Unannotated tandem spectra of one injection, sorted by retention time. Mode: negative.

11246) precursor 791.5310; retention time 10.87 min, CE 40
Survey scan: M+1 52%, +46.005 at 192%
106.9035|23
148.1386|26
186.9682|26
268.8802|24
279.2343|40
300.9864|100
346.1481|27

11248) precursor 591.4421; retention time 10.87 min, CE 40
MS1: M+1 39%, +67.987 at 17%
61.9562|1
105.0336|5
112.0230|2
112.9844|21
114.9893|5
133.0285|31
134.0365|2
160.0162|2
175.0400|2
177.0194|5
180.9723|3
248.9602|10
250.9661|5
300.9867|12
316.9485|4
318.9539|4
469.2025|2
576.4187|20
581.9385|2
591.4424|100

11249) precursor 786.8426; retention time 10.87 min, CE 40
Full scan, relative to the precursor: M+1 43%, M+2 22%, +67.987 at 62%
213.7828|100
300.9801|23
460.6523|6
597.0164|6
606.2974|6

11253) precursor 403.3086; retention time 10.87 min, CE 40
81.0335|27
122.0363|13
300.9696|16
301.0132|16
359.3694|16
361.3480|100

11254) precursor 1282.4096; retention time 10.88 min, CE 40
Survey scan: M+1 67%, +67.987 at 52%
196.8804|23
206.7891|20
300.9768|100
301.0182|36
710.3893|41

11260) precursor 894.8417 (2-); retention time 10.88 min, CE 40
146.3925|11
207.3511|10
207.5258|10
268.1175|11
300.9821|100
308.0841|11
337.6626|10
407.1281|12
572.6776|11
627.3669|14
711.5611|29

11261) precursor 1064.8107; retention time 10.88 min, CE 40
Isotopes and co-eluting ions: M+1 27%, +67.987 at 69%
123.9658|9
205.1616|14
300.9820|100
400.7452|10
711.9913|22
712.1262|23
912.3310|12

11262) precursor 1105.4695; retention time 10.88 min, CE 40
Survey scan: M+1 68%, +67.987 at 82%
152.9821|17
217.9064|17
265.7305|16
300.9900|100
833.5353|37

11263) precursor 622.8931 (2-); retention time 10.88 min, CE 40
88.2840|6
112.9841|7
114.5413|6
159.2531|6
179.9926|7
193.9864|6
213.8803|100
255.2292|10
259.1467|6
267.1979|9
300.9914|28
408.9922|6
576.5057|8

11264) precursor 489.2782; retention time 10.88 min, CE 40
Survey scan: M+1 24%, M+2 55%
148.9569|7
283.1107|100
284.9356|6
300.9802|21

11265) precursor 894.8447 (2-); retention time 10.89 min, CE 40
142.7222|18
168.1748|18
182.3481|21
300.9727|100
301.0156|53
709.6948|43
1254.2062|26
1596.7188|22

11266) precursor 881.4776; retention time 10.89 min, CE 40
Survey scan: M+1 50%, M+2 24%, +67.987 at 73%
62.5181|43
73.0452|15
73.5860|17
297.5758|17
300.9796|100
709.6533|33

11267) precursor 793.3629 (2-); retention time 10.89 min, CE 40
112.9843|94
114.9170|12
131.8514|13
142.5228|14
177.3173|12
180.9715|19
225.0067|22
238.9263|12
248.9588|30
300.9624|27
301.0048|100
316.9475|37
384.9350|37
427.3671|13
452.9171|19
458.2122|13
616.2975|16
701.0268|13
710.3397|40
1315.3281|17
1388.8325|15

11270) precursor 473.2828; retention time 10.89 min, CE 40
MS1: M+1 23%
50.8955|1
106.8973|2
132.9797|1
205.1595|16
216.8534|3
216.8788|9
312.2990|2
357.3187|2
457.2592|5
473.2823|100

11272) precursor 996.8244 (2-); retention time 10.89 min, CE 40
259.0657|14
293.1920|14
300.9829|100
302.5372|14
367.0670|16
588.9464|18
688.3480|17
709.9670|38

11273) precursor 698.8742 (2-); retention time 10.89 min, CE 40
100.0386|21
116.0337|10
118.0500|70
130.0500|51
152.9946|13
163.6342|7
222.9589|8
255.2343|15
267.2326|34
268.7138|7
279.2318|20
280.2353|21
281.2343|12
300.9988|58
311.9404|7
374.2903|100
496.1547|7
709.7368|9
709.8652|14
1037.2891|8

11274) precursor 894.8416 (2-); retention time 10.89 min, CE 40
216.6245|19
300.9777|100
396.8099|21
397.0989|18
646.9969|22
709.8859|35
805.6770|19
970.7822|21
1563.5531|23
1787.2939|22

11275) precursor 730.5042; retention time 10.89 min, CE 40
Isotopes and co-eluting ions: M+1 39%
78.9583|33
152.9963|62
159.1004|24
255.2335|92
271.2308|37
300.9677|57
301.0099|100
303.0630|19
437.8787|19
543.9885|22
659.3850|21
695.8623|27
709.7165|38
730.5106|52

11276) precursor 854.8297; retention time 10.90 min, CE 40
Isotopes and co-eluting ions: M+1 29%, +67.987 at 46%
63.0374|16
300.9640|49
301.0074|100
309.2071|20
666.2693|20
709.6796|32
709.7981|26

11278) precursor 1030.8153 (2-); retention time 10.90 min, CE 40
174.6106|25
248.0773|27
300.9677|72
301.0096|100
556.9188|32
568.3033|27
629.1196|30
710.1439|40

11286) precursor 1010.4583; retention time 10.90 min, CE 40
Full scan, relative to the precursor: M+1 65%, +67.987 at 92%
279.2332|24
290.9997|19
300.9773|100
389.1330|22
474.5623|22
710.9882|42
714.9509|23
738.5116|30

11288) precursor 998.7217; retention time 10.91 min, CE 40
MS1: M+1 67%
277.2214|44
279.2339|100
300.9797|74
710.9888|24
947.9014|15
998.7224|82

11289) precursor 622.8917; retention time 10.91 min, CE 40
58.0460|24
295.9551|26
301.0058|100
339.6668|27
352.9874|24

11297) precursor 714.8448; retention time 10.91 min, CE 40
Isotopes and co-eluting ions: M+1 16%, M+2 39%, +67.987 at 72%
78.9583|27
142.8657|11
152.9962|36
169.8478|12
176.0716|12
255.2323|100
300.9828|82
311.0507|15
710.0153|15
710.1403|15

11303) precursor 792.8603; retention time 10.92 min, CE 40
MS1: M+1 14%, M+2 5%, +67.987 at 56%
67.9699|12
112.9853|47
113.9322|12
248.2615|13
300.9870|100
709.3320|26
709.4581|14

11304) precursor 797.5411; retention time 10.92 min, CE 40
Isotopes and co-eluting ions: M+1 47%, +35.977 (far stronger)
90.9998|14
106.9569|15
115.0519|17
182.8177|13
300.9644|27
301.0062|100
710.0517|51
710.1959|25

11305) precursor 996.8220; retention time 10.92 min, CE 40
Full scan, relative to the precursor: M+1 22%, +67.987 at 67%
120.0839|6
146.8575|5
159.1921|6
197.9130|8
213.7929|100
222.9469|6
263.8379|6
301.0024|22

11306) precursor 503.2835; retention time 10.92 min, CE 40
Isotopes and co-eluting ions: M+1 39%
63.9103|4
99.9246|25
175.0786|6
214.0122|78
230.9019|6
301.0014|19
440.8523|5
455.3754|6
503.2836|100

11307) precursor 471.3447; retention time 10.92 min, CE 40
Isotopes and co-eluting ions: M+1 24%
100.9333|6
112.9852|7
115.9204|10
130.9339|5
130.9429|18
198.9331|7
241.8914|5
262.9679|4
300.9867|35
361.3543|6
381.0197|4
403.3584|100

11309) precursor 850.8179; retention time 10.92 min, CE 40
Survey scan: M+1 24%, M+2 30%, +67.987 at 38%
97.9472|20
103.0610|22
280.2306|21
300.9872|100
331.7829|25
387.0473|21
491.7856|21
640.5138|29

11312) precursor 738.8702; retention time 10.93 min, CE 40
78.9578|33
152.9948|31
279.2327|100

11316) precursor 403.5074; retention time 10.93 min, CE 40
81.0334|29
122.0374|11
301.0077|13
359.3682|18
361.3477|100

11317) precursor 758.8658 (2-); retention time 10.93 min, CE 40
122.5901|7
135.8401|7
152.9945|7
214.4610|100
280.6386|6
300.9732|18
301.0150|16
418.3446|7
435.7336|7
570.4599|7
625.4788|7

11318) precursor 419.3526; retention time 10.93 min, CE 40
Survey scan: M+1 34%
121.0278|1
123.0441|11
135.0444|2
136.0520|15
151.0763|3
216.9203|1
252.0588|1
301.0021|4
419.3542|100

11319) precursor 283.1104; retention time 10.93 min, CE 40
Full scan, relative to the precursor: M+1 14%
193.2309|1
194.9897|1
235.0026|1
262.9949|1
267.0790|10
268.0912|3
283.1104|100

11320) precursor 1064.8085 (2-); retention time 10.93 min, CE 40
178.6029|16
195.2221|20
199.1933|15
205.1602|15
221.1169|21
300.9775|100
430.1004|19
454.1411|15
709.9974|38
840.7573|16

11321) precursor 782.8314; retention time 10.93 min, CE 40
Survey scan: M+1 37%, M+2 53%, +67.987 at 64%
55.0732|23
159.1945|27
300.9733|100
440.7453|28
514.8035|28
661.0456|27
710.3326|60
731.5784|29

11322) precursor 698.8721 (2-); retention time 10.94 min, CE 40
100.0384|18
101.8814|5
116.0336|15
118.0499|62
130.0498|53
152.9940|15
154.9992|6
174.3590|6
214.5858|7
214.6121|22
214.6324|31
214.6528|17
214.6813|7
214.7078|6
215.2266|6
253.2167|6
255.2314|17
267.2324|40
279.2314|18
280.2353|18
281.2401|7
300.9961|33
308.2584|8
337.1429|6
338.2691|8
356.9172|6
364.0143|6
374.2418|9
374.2914|100
417.2275|7
953.2305|6

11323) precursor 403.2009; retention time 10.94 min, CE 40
81.0334|36
122.0363|15
359.3743|13
361.3480|100
403.1972|16

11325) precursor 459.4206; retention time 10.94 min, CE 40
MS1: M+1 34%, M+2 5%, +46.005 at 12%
51.0461|4
51.0492|1
81.0341|1
122.0377|1
300.9728|1
301.0157|1
417.4107|4
459.4211|100

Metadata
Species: Triticum aestivum
Acquired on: Thermo Q Exactive HF-X Orbitrap
Method: negative polarity, C18
Material: grain
Strain: Zhengmai 7698
Extract: 80% methanol
Sample: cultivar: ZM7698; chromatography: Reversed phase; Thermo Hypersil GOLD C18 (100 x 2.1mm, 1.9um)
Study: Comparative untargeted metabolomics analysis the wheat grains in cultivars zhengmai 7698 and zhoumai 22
